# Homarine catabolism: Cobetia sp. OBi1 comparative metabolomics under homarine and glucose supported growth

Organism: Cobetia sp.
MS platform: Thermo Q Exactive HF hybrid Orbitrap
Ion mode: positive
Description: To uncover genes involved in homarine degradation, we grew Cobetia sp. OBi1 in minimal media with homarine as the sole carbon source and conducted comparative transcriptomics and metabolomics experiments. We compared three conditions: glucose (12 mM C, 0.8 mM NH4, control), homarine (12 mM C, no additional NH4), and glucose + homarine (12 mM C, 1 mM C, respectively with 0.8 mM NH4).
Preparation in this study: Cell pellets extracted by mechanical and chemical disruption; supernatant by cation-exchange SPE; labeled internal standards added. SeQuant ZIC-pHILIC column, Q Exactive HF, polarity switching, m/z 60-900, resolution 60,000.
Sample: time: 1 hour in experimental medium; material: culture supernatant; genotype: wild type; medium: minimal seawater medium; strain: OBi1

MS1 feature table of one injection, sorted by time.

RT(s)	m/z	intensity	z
253	377.145	2.5e4	-
253	265.061	2.2e4	-
253	500.190	2.1e4	-
254	244.191	3.6e4	-
254	230.093	3.4e4	-
254	232.155	3.3e4	-
254	228.123	2.7e4	-
254	155.118	2.5e4	-
255	182.118	8.8e4	-
255	326.208	5.2e4	-
255	243.207	2.9e4	-
255	123.927	1.8e4	-
256	411.146	4.8e4	-
256	160.134	2.8e4	-
257	150.055	8.6e4	-
257	97.065	6.4e4	-
257	89.082	4.7e4	-
257	141.114	4.1e4	-
257	343.174	3.5e4	-
257	213.160	2.4e4	-
257	88.015	2.1e4	-
258	89.073	1.3e5	-
258	182.082	4.9e4	-
258	301.159	4.7e4	-
258	358.130	4.4e4	-
258	106.066	3.5e4	-
258	165.103	2.4e4	-
258	137.082	1.9e4	-
259	112.040	1.1e5	-
259	96.056	1.0e5	-
259	405.135	4.4e4	-
259	371.327	4.1e4	-
259	312.230	4.1e4	-
259	186.186	3.4e4	-
259	158.118	3.0e4	-
259	334.311	2.9e4	-
259	198.185	2.7e4	-
259	385.158	2.7e4	-
259	97.051	2.7e4	-
259	360.146	2.6e4	-
259	202.217	2.5e4	-
259	148.040	2.4e4	-
259	139.058	2.4e4	-
259	214.061	1.4e5	-
259	354.052	1.1e5	-
259	117.103	4.4e4	-
259	680.481	4.2e4	-
259	180.102	3.8e4	-
259	122.060	2.5e4	-
259	141.984	2.5e4	-
259	147.081	2.0e4	-
259	306.181	1.9e4	-
260	136.051	1.5e5	-
260	104.037	4.4e4	-
260	327.178	4.0e4	-
260	225.030	3.5e4	-
260	145.080	2.5e4	-
261	231.077	5.8e4	-
261	144.081	3.5e4	-
261	68.050	3.1e4	-
261	178.058	3.1e4	-
261	203.082	2.7e4	-
261	355.369	2.6e4	-
261	136.076	2.6e4	-
262	135.067	4.6e4	-
262	70.041	3.0e4	-
262	193.134	2.9e4	-
262	84.081	2.7e4	-
262	286.118	2.6e4	-
262	187.144	2.5e4	-
262	284.295	2.5e4	-
262	85.040	2.0e4	-
263	247.166	3.6e4	-
263	171.138	2.6e4	-
263	114.067	2.4e4	-
263	179.064	2.4e4	-
264	493.328	4.1e4	-
264	134.090	2.9e4	-
264	521.170	2.5e4	-
264	357.989	2.2e4	-
264	218.154	2.1e4	-
265	257.153	9.9e4	-
265	200.071	5.4e4	-
265	136.062	3.4e4	-
265	227.405	3.0e4	-
265	113.046	2.5e4	-
265	135.077	2.2e4	-
265	114.055	1.9e4	-
266	327.206	1.2e5	-
266	223.977	9.1e4	-
266	126.103	2.7e4	-
266	121.040	2.6e4	-
266	365.317	2.2e4	-
266	127.123	2.1e4	-
266	153.102	2.1e4	-
266	289.177	1.9e4	-
267	384.157	8.5e4	-
267	113.059	7.6e4	-
267	135.056	6.3e4	-
267	362.043	3.8e4	-
267	229.199	2.4e4	-
268	285.168	1.8e5	1
268	286.160	8.3e4	-
268	230.056	6.8e4	-
268	299.044	5.9e4	-
268	140.071	3.6e4	-
268	140.011	3.2e4	-
268	184.003	3.2e4	-
268	128.082	3.1e4	-
268	313.176	2.9e4	-
268	159.031	2.9e4	-
268	115.051	2.3e4	-
268	182.103	2.2e4	-
269	99.056	1.7e5	-
269	283.070	1.3e5	-
269	93.041	1.2e5	-
269	300.159	5.8e4	-
269	415.212	5.1e4	-
269	234.186	4.2e4	-
269	123.941	3.9e4	-
269	407.050	3.6e4	-
269	368.048	3.0e4	-
269	153.077	2.8e4	-
269	279.019	2.5e4	-
269	149.082	3.9e4	-
269	233.112	3.7e4	-
269	256.166	2.8e4	-
270	106.029	1.3e5	-
270	107.967	1.0e5	-
270	227.212	2.9e4	-
270	170.027	2.8e4	-
270	198.113	2.6e4	-
270	101.080	2.4e4	-
271	134.118	1.6e5	-
271	292.015	1.5e5	-
271	520.356	1.4e5	1
271	186.067	1.4e5	-
271	127.051	1.2e5	-
271	336.326	8.7e4	-
271	420.332	8.0e4	-
271	405.054	6.4e4	-
271	136.022	5.0e4	-
271	304.987	4.8e4	-
271	475.298	4.5e4	-
271	232.061	3.6e4	-
271	307.986	3.5e4	-
271	238.061	2.9e4	-
271	156.138	2.9e4	-
271	227.407	2.7e4	-
271	198.185	2.5e4	-
271	243.207	2.5e4	-
271	184.097	2.5e4	-
271	355.368	2.2e4	-
272	273.090	1.4e5	-
272	302.991	1.4e5	-
272	383.400	1.1e5	-
272	113.066	1.0e5	-
272	191.045	8.3e4	-
272	98.985	7.5e4	-
272	230.045	7.3e4	-
272	104.108	4.2e4	-
272	365.987	4.1e4	-
272	406.042	4.1e4	-
272	340.349	4.0e4	-
272	217.118	3.9e4	-
272	191.111	3.0e4	-
272	343.155	3.0e4	-
272	262.144	2.7e4	-
272	151.092	2.7e4	-
272	203.102	2.5e4	-
272	229.061	2.5e4	-
273	78.035	1.4e5	-
273	181.102	1.3e5	-
273	259.148	9.7e4	-
273	91.042	8.2e4	-
273	164.046	7.2e4	-
273	256.264	7.2e4	-
273	220.134	5.8e4	-
273	206.045	4.8e4	-
273	134.091	4.4e4	-
273	245.096	4.3e4	-
273	226.054	3.5e4	-
273	150.086	3.3e4	-
273	251.985	3.1e4	-
273	258.080	2.9e4	-
273	204.124	2.7e4	-
273	117.103	2.7e4	-
273	229.073	2.6e4	-
273	186.197	2.6e4	-
273	210.197	2.5e4	-
273	183.102	2.1e4	-
274	148.087	4.4e4	-
274	181.061	4.2e4	-
274	150.066	3.9e4	-
274	242.045	3.6e4	-
274	207.040	3.3e4	-
274	140.046	2.6e4	-
274	182.109	2.5e4	-
274	206.056	2.4e4	-
274	209.154	2.0e4	-
